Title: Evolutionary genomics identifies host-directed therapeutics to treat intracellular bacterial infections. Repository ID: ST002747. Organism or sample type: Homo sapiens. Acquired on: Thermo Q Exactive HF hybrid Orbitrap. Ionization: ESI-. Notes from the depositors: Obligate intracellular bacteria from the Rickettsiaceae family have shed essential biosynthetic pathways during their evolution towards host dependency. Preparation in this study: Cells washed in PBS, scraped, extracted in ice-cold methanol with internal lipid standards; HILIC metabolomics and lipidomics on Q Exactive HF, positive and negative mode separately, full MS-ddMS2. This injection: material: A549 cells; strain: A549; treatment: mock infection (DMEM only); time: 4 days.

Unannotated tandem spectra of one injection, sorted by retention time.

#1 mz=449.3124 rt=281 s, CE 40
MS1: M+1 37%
strong (>30%): 73.9124 76.0886 97.9087 133.0341 273.0059 301.7987

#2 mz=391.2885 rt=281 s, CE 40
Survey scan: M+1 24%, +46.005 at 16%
strong (>30%): 59.0125
medium (5-30%): 301.7891
weak (<5%): 61.8660 73.1449 105.3453 107.4597 107.8246 114.5086 147.3085 173.6597 188.0055 349.5999

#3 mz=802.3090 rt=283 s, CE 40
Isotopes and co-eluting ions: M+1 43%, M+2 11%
strong (>30%): 367.3583 692.3407
medium (5-30%): 58.8895 218.1211 283.2565 301.7848 308.2679 311.9736 449.8952

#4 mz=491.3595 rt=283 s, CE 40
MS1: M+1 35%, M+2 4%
strong (>30%): 160.8657 205.8493 268.0484 301.7945 339.8414

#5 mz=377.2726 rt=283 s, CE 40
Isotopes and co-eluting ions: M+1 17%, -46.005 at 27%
strong (>30%): 65.0097 71.9616 81.9256 135.8745 260.2171 301.7858 312.9457

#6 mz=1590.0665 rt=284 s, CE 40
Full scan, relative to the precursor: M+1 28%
strong (>30%): 859.5362 860.5354 885.5518 886.5557
medium (5-30%): 152.9951 175.5619 223.0013 226.9380 241.0121 281.2481 282.2532 283.2637 301.7891 305.2488 306.2535 405.9464 467.5804 648.1284

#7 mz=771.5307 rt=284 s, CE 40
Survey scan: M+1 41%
strong (>30%): 253.2172 301.8055 714.5107
medium (5-30%): 78.9579 301.7621

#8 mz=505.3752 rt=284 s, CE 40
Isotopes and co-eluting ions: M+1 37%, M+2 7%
strong (>30%): 59.0125
medium (5-30%): 445.3553
weak (<5%): 301.8100 331.2678 420.7455

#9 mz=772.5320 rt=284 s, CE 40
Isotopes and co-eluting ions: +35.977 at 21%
strong (>30%): 78.9580 152.9953 253.2181 254.2207 301.7945 685.4883 715.5100
medium (5-30%): 241.7403 282.1151 583.1901 681.4669

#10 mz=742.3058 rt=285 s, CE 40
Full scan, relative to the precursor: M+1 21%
strong (>30%): 59.0127
medium (5-30%): 301.7992 321.0896 325.2796 563.9987

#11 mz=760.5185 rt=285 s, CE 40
strong (>30%): 78.9578 152.9948 255.2330 281.2500 301.7882 673.4829
medium (5-30%): 84.8776 99.0133 132.9688 240.1130 253.2179 327.2339 391.2266 417.2447 454.6927 494.7367 760.5100

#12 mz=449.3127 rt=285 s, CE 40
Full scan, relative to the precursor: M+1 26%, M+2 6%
strong (>30%): 55.7406 70.2671 81.2351 107.4602 146.0875 238.3038 259.4209 301.8034

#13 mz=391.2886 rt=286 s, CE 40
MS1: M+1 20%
strong (>30%): 59.0126
weak (<5%): 159.9909 186.1897 186.9429 330.1736 331.7326

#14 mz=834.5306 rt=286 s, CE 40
strong (>30%): 78.9578 152.9943 283.2645 419.2553 747.4982
medium (5-30%): 110.0399 301.7729 301.8126 327.2352 437.2702 632.1206

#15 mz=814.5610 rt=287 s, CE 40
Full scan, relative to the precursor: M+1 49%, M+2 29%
strong (>30%): 253.2177 279.2328 740.5283
medium (5-30%): 59.0126 76.0256 76.0303 78.9580 124.9111 253.2460 301.7980 437.7529

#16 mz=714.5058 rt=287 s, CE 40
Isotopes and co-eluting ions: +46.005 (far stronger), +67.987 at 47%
strong (>30%): 253.2173
medium (5-30%): 78.9578 714.5049
weak (<5%): 63.8936 168.0420 211.0647 227.2004 253.1865 279.2321 301.7938 478.2961

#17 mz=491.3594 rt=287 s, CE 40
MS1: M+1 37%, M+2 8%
strong (>30%): 301.7731 301.8149
medium (5-30%): 181.9875 323.9421

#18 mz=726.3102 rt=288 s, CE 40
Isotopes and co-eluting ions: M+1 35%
strong (>30%): 59.0126
medium (5-30%): 181.9477 301.7773 301.8185 345.0805 358.2089 685.5714

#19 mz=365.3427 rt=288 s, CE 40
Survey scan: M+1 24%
strong (>30%): 365.3423
weak (<5%): 100.8909 142.1572 161.1888 166.2035 177.9925 196.9997 242.0916 301.7816

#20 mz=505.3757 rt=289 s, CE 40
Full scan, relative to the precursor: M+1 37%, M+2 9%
strong (>30%): 59.0126
medium (5-30%): 301.7954 445.3531
weak (<5%): 94.0364 331.2667

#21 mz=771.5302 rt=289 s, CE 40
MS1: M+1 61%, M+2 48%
strong (>30%): 78.9580 253.2180 301.7642 301.8069 714.5159

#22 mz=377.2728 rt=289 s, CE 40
strong (>30%): 55.8910 137.9278 155.9284 271.1614 301.7912

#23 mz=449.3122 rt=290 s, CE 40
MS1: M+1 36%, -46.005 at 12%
strong (>30%): 301.8002
medium (5-30%): 50.8739 54.8588 59.1263 67.7884 80.6544 81.4412 86.0244 184.7859

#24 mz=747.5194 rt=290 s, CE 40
strong (>30%): 255.2330 281.2487 747.5186
medium (5-30%): 78.9580 152.9944 281.2834 687.5468
weak (<5%): 168.0433 171.0059 303.6682 383.6974 391.2255 404.6884

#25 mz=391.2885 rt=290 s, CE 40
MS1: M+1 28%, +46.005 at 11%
strong (>30%): 59.0126
medium (5-30%): 301.7852
weak (<5%): 70.0417 82.9473 94.9869 282.2226 333.8644

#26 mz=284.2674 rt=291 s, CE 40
strong (>30%): 284.2679
weak (<5%): 58.0776 70.9284 161.0453 221.8747 251.9815

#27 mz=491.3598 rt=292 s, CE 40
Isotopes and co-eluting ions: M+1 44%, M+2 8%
strong (>30%): 63.9842 96.8985 301.7788 351.3626 433.9312 450.4975 454.9951

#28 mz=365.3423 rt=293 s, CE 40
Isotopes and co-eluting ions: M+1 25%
strong (>30%): 365.3424
weak (<5%): 53.9700 190.0478 301.7855 314.8579

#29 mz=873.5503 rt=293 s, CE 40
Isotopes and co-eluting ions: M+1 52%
strong (>30%): 78.9579 241.0104 301.7707 301.8146 873.5569
medium (5-30%): 96.9691 281.2469 434.7742 500.8832 523.8986

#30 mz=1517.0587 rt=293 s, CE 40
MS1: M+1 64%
strong (>30%): 152.9948 281.2482 283.2642 673.4832 699.4981 700.5040 786.5305 787.5354
medium (5-30%): 110.1567 253.2176 282.2533 284.2680 301.7877 417.2423 674.4877 760.5117 761.5222 1342.8545

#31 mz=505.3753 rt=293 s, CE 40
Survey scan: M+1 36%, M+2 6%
strong (>30%): 59.0126
medium (5-30%): 445.3528
weak (<5%): 85.8668 110.9469 301.8079 353.0763 356.9344 394.3594 396.4236

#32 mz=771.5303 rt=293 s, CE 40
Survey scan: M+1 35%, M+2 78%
strong (>30%): 253.2170 301.7973 714.5073
medium (5-30%): 59.0127 78.9578 181.9080 183.7781 251.2013 327.7697 708.7604

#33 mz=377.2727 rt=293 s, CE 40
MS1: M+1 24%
strong (>30%): 58.7469 81.5951 117.2198 119.1124 264.6647 301.7944

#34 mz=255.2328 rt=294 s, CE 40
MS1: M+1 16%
strong (>30%): 255.2329
weak (<5%): 62.9872

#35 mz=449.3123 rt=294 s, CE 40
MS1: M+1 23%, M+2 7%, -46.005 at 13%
strong (>30%): 301.7804
medium (5-30%): 62.3241 68.3776 139.6174 152.7404 407.7672 430.1534

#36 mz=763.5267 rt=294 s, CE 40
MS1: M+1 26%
strong (>30%): 78.9579 152.9950 253.2171 254.2199 284.2666 676.4854 703.5117
medium (5-30%): 53.9169 227.2019 241.2157 242.2218 283.2648 285.2705 312.3289 326.9208 420.2621 421.2589 763.5162

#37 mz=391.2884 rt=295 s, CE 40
strong (>30%): 59.0125
medium (5-30%): 301.7678 301.8075
weak (<5%): 76.9879 79.8731 132.1593 317.8204 324.0384

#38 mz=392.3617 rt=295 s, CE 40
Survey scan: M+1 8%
strong (>30%): 392.3619
medium (5-30%): 59.0125
weak (<5%): 118.9020 182.0397 199.7625 301.8000

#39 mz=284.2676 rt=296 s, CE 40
strong (>30%): 284.2678
weak (<5%): 52.6746 56.7400 59.1783 77.5640 77.8829 103.1457 108.8279

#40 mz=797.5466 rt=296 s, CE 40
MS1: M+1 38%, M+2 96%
strong (>30%): 253.2172 279.2332 301.7747 301.8159 311.1656 558.8156 560.6450 740.5226
medium (5-30%): 142.9213 760.4641

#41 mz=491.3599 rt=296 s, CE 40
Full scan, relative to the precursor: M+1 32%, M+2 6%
strong (>30%): 301.7750 301.8171
medium (5-30%): 179.2054 311.9596 377.0088 483.8888

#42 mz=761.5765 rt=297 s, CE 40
strong (>30%): 78.9579 152.9948 283.2642 284.2676 674.4843
medium (5-30%): 96.9686 168.0420 253.2171 254.2206 255.2330 256.2363 419.2564 420.2610 437.2664 687.5444
weak (<5%): 153.9981 281.2488 282.2519 390.2133 391.2249 392.2293 438.2694

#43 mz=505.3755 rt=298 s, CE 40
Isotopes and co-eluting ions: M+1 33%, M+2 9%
strong (>30%): 59.0125
medium (5-30%): 445.3546
weak (<5%): 232.2047 252.0688 301.8020

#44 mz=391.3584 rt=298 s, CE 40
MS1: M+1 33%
strong (>30%): 59.0125 391.3582
weak (<5%): 114.0097 239.8214 296.0675 301.7908 331.2687

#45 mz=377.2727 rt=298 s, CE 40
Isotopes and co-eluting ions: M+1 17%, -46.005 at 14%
strong (>30%): 64.1409 104.1930 121.3095 152.5155 301.7791 351.5254

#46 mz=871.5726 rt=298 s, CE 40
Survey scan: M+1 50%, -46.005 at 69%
strong (>30%): 78.9578 305.2481 871.5776
medium (5-30%): 78.8728 98.9186 174.1991 236.1675 241.0113 301.7858 403.2610

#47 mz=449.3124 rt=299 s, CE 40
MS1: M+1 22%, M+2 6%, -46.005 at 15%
strong (>30%): 208.7641 239.2289 301.7707 301.8128 308.2002 408.8923

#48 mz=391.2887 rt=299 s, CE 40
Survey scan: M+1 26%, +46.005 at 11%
strong (>30%): 59.0126
medium (5-30%): 301.7921
weak (<5%): 53.9342 315.1028

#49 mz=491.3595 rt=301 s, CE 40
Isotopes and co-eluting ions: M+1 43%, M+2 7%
strong (>30%): 301.7901
medium (5-30%): 66.9427 112.1463 134.9422

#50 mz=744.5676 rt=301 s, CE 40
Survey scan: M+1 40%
strong (>30%): 78.9578 687.5452
medium (5-30%): 168.0423 254.2494 301.8135 327.2336 375.2313 657.4883
weak (<5%): 70.9983 148.1015 239.2380 301.7726 687.6485

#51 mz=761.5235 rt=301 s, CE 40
strong (>30%): 78.9578 687.5450
medium (5-30%): 168.0423
weak (<5%): 59.0126 96.9682 122.9840 152.9951 283.2641 284.2678 674.4845 687.6468

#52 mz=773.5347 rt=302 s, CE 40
strong (>30%): 281.2483 773.5344
medium (5-30%): 78.9578 139.1697 152.9958 175.8944 255.2317 279.2341 283.2654 301.7764 301.8183 307.2653 428.9768 504.1064 602.4929
weak (<5%): 61.0729

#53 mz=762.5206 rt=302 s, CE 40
strong (>30%): 78.9578 688.5487
medium (5-30%): 59.0125 168.0423
weak (<5%): 96.9684 122.9839 152.9947 169.0465 253.2176 301.7932 303.2330 675.4928 687.5455

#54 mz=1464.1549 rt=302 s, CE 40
strong (>30%): 168.0423 687.5455
weak (<5%): 122.9841 152.9954 171.8808 253.2163 255.2321 283.2648 673.4837 674.4836 688.5515 702.5056 760.5197 761.5291

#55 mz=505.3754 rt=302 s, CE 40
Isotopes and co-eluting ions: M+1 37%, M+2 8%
strong (>30%): 59.0125
medium (5-30%): 445.3532
weak (<5%): 86.0209 157.0794 196.1653 301.7717 301.8121 331.2664

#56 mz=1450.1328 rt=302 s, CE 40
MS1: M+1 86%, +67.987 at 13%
strong (>30%): 168.0423 687.5456
weak (<5%): 171.8829 301.7713 301.8151 688.5399 747.5655 1096.1936 1438.9336

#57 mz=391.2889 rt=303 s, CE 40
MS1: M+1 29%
strong (>30%): 59.0126
medium (5-30%): 301.7756
weak (<5%): 112.8517 241.2530

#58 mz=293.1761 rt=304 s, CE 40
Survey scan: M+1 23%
strong (>30%): 193.1592 220.1464 221.1546 236.1052 293.1767
medium (5-30%): 71.0127 102.0325 124.8290 136.0887 187.9951 192.1156 249.1870

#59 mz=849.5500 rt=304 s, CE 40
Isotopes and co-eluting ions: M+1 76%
strong (>30%): 78.9580 241.0135 267.2344 301.7809 849.5581
medium (5-30%): 119.0471 119.0737

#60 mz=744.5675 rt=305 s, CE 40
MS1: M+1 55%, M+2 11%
strong (>30%): 78.9578 687.5453
medium (5-30%): 168.0425 301.7924 657.4858
weak (<5%): 61.8969 66.9239 90.0803 117.8799 164.8886 225.9597 239.2395 323.0911 375.2314 424.3807 570.9464

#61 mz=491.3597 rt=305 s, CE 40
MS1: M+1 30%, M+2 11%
strong (>30%): 76.9104 286.6827 301.7749 301.8144 391.3045 444.4211

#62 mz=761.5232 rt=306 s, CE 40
strong (>30%): 78.9578 687.5455
medium (5-30%): 152.9948 168.0422 283.2644 284.2677 674.4844
weak (<5%): 59.0126 96.9685 122.9839 253.2174 254.2209 255.2334 256.2360 281.2485 282.2523 419.2566 420.2591 673.4774 761.5267

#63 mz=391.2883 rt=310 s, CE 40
strong (>30%): 59.0125
medium (5-30%): 301.7957
weak (<5%): 331.2671
